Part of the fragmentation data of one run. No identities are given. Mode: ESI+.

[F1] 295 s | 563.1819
	95.0075/47
	128.9546/58
	281.1349/46
	290.0885/53
	295.1545/57
	338.8091/57
	357.2046/57
	432.7548/49
	532.2010/53
	561.3563/100

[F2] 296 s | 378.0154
	134.0208/45
	209.9081/38
	243.1388/30
	272.0897/44
	273.1037/42
	281.1080/32
	287.0826/47
	301.0985/37
	302.0935/100
	319.1086/39

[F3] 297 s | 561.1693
	128.9500/96
	180.0758/92
	202.0504/88
	250.9088/100
	281.9963/94
	323.1353/96
	336.8736/90
	390.2392/92
	413.2587/90
	491.7767/96

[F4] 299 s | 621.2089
	117.0838/90
	136.9768/100
	220.9227/85
	232.8776/88
	281.1411/92
	313.1740/87
	348.0661/90
	394.1607/87
	400.9067/90
	431.8065/90

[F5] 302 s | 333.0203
	148.1726/18
	173.0571/43
	174.0685/25
	190.0625/52
	191.0663/52
	196.9342/18
	219.0647/27
	249.0749/60
	277.0706/100
	278.0728/37

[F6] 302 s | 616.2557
	117.0967/71
	193.1485/86
	252.0354/68
	327.9145/100
	337.2314/75
	343.1230/84
	354.8382/82
	404.9698/98
	459.0520/71
	548.3962/96

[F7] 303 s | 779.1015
	143.0820/41
	220.9375/39
	260.1345/54
	261.1338/39
	277.1483/100
	277.1688/41
	449.1532/39
	480.7954/43
	574.2524/62
	599.8879/46

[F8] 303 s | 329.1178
	95.8862/52
	129.8895/60
	190.0776/70
	212.0096/54
	219.0747/71
	237.8792/70
	249.0835/56
	274.1307/79
	277.0639/100
	283.0331/84

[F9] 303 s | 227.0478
	101.9506/81
	103.9661/80
	118.8520/89
	141.1403/20
	145.0543/94
	147.9765/85
	149.9708/100
	156.9802/69
	170.0800/57
	175.0685/94

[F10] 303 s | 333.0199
	145.0678/35
	147.0403/19
	163.0699/17
	190.0614/58
	191.0701/77
	218.0557/18
	219.0635/42
	249.0735/78
	277.0685/100
	278.0734/21

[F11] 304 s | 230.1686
	105.0281/31
	142.9287/27
	149.9782/23
	151.0354/18
	164.9846/31
	173.1199/27
	211.2279/4
	228.2695/100

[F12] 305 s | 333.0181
	130.0031/26
	161.0663/20
	191.0696/25
	192.0742/21
	202.9171/25
	246.1242/25
	249.0688/41
	258.0844/20
	277.0714/100
	303.1577/21

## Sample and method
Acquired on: maXis
Preparation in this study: Compounds diluted from 10 mM DMSO stock to 10 µM in methanol; Kinetex C18 column, 7 min water-acetonitrile gradient with 0.1% formic acid; maXis qTOF, positive ESI, data-dependent MS/MS.
Method: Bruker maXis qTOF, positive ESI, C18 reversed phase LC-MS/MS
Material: natural product library compound MLS001140583
Run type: standard
Study: NIH Natural Products Library
